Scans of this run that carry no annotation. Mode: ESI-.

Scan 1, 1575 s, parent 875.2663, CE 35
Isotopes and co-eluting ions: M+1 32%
397.1085 | 7
398.1573 | 10
460.4062 | 3
477.2593 | 100
478.3574 | 30
613.3436 | 3
819.7818 | 4
840.5027 | 5
857.4972 | 6
858.9343 | 2

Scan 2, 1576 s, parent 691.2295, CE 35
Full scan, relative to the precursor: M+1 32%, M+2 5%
367.9400 | 11
377.2900 | 12
397.2798 | 100
599.0264 | 25
613.3459 | 15
617.2503 | 25
646.3002 | 20
671.1410 | 27
672.5601 | 52
673.3610 | 41

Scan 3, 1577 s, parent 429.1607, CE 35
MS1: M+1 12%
343.2475 | 1
383.1943 | 100
385.2820 | 1
411.2434 | 2

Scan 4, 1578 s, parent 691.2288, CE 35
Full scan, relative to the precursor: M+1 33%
264.7598 | 25
367.2578 | 22
397.3057 | 100
477.2698 | 19
560.2200 | 22
593.4677 | 24
606.6550 | 19
645.0424 | 79
647.1950 | 54
673.5167 | 20

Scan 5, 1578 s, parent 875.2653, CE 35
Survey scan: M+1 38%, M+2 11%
477.4292 | 22
478.3812 | 100
608.4211 | 17
710.5490 | 11
742.2463 | 21
802.9454 | 26
831.4816 | 10
832.2747 | 36
844.5984 | 24
853.1492 | 44

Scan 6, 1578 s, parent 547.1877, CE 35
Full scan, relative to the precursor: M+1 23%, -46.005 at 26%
339.1900 | 7
431.4240 | 17
443.3452 | 10
451.2467 | 14
467.1681 | 35
501.3393 | 100
503.2786 | 18
509.1324 | 9
524.6309 | 12
529.0211 | 38

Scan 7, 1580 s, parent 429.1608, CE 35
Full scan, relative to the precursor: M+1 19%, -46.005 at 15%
223.1531 | 1
343.2410 | 1
383.2419 | 100
411.2681 | 1

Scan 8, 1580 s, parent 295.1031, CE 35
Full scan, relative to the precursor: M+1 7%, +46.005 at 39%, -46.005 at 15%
88.9104 | 91
100.9954 | 91
112.9980 | 97
119.0169 | 100
130.9499 | 43
142.9987 | 74
148.9922 | 31
160.9476 | 25
178.8909 | 34
249.1367 | 31

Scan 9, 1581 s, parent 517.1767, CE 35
183.1231 | 7
242.8943 | 13
254.0725 | 10
308.1949 | 9
399.0516 | 10
406.7877 | 8
421.3945 | 11
451.1448 | 8
471.2432 | 100
499.2986 | 14

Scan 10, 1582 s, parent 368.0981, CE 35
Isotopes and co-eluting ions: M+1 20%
160.0448 | 6
161.9780 | 15
206.0798 | 100

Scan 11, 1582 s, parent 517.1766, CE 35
397.3665 | 37
424.8863 | 30
427.4890 | 48
430.0641 | 56
439.2326 | 28
471.3231 | 97
473.3792 | 77
481.2112 | 60
489.0599 | 60
499.1074 | 100

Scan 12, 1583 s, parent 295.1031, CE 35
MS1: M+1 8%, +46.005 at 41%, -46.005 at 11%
88.9064 | 77
100.9095 | 83
112.9199 | 95
119.0042 | 100
130.9828 | 55
132.9679 | 30
143.0031 | 47
160.9561 | 22
178.9423 | 37
248.9845 | 19

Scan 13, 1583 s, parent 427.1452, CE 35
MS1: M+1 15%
161.0613 | 20
251.0684 | 45
309.1281 | 19
335.2433 | 20
365.2017 | 34
367.2592 | 80
381.1306 | 100
384.2290 | 59
385.2788 | 20
409.2469 | 95

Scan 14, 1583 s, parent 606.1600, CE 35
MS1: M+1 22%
210.1912 | 12
254.1637 | 90
272.1912 | 100
333.0761 | 32
444.1247 | 25
477.2800 | 63
513.2728 | 28
560.1458 | 16
563.7694 | 12
588.1620 | 49

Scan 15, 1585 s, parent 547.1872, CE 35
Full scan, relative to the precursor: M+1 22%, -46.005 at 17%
330.2108 | 5
463.1539 | 4
467.2014 | 44
471.3849 | 5
481.4536 | 4
501.2578 | 100
503.2327 | 6
515.2170 | 5
529.2747 | 24
530.0208 | 13

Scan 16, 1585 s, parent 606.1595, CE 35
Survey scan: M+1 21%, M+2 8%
210.0008 | 10
254.1773 | 33
272.1697 | 100
333.2571 | 25
444.1546 | 26
477.3445 | 40
484.7193 | 8
560.1963 | 14
587.6642 | 16
588.3618 | 62

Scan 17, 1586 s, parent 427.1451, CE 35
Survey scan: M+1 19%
251.0630 | 16
263.2379 | 8
311.1017 | 13
328.8930 | 8
335.1604 | 26
366.3514 | 10
367.1485 | 28
381.1505 | 100
384.1878 | 11
409.2354 | 28

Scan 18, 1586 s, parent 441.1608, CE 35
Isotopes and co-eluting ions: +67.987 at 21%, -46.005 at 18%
348.7479 | 1
395.1997 | 100
397.2355 | 4
403.1972 | 2
423.2311 | 3

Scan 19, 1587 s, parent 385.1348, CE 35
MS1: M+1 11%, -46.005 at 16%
205.0972 | 2
339.2391 | 100

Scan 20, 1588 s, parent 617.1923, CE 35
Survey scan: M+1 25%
184.9235 | 28
409.1476 | 48
431.3546 | 100
481.3909 | 33
503.2481 | 30
571.0173 | 34
572.5055 | 34
598.1769 | 21
599.0250 | 29
608.1233 | 30

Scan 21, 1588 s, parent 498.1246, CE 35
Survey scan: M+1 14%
322.0098 | 2
452.1084 | 2
454.3645 | 100

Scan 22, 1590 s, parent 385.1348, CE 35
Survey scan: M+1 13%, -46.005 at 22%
205.1053 | 2
339.1994 | 100
367.1158 | 1

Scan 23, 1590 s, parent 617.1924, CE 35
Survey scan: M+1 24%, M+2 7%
391.3123 | 42
397.0981 | 30
431.2502 | 98
471.1028 | 65
473.2831 | 25
525.5154 | 51
571.1419 | 25
573.2861 | 85
598.2211 | 100
599.5717 | 81

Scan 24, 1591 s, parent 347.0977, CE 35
139.0022 | 2
160.9439 | 2
214.2331 | 1
215.1194 | 1
284.2441 | 1
301.1602 | 100
329.1848 | 1

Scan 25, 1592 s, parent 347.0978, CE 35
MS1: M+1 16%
138.9727 | 2
214.0565 | 1
254.9728 | 2
301.0898 | 100
329.0358 | 2

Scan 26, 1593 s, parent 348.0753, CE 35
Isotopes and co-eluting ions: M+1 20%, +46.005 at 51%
113.0030 | 15
118.9299 | 9
123.9258 | 50
143.1090 | 16
167.8820 | 100
178.9427 | 51
301.0558 | 40
302.0961 | 100
304.2026 | 5
330.1083 | 5

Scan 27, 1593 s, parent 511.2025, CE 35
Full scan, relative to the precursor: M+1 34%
156.9938 | 37
175.0217 | 45
335.1728 | 63
367.1833 | 27
451.2775 | 36
464.7904 | 32
465.4521 | 48
467.0763 | 54
475.1070 | 35
493.2463 | 100

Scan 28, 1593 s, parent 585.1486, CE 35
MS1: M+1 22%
241.0728 | 100
343.3407 | 3
403.0609 | 4
419.1199 | 4
423.1730 | 5
450.0317 | 4
495.3447 | 4
539.4908 | 4
541.1081 | 8
567.3997 | 6

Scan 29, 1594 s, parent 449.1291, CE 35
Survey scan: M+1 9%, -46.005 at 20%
209.0042 | 4
266.9608 | 2
320.3551 | 4
345.1670 | 3
363.1646 | 3
373.1992 | 2
403.2691 | 100
405.0968 | 4
417.2309 | 2
430.1664 | 4

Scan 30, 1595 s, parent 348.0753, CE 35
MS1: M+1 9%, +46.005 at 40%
100.9971 | 4
113.0063 | 12
119.0584 | 4
123.9776 | 51
143.0231 | 7
161.0363 | 12
167.9649 | 100
179.0154 | 27
301.1047 | 20
302.1498 | 73

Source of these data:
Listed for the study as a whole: Petroselinum crispum, blank sample
Instrument: LTQ-FT (Thermo Fisher Scientific)
This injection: organism: Petroselinum crispum; cultivar: Paramount; treatment: cultivation shelf grown; tissue: root
Project: LC-MS analysis of parsley
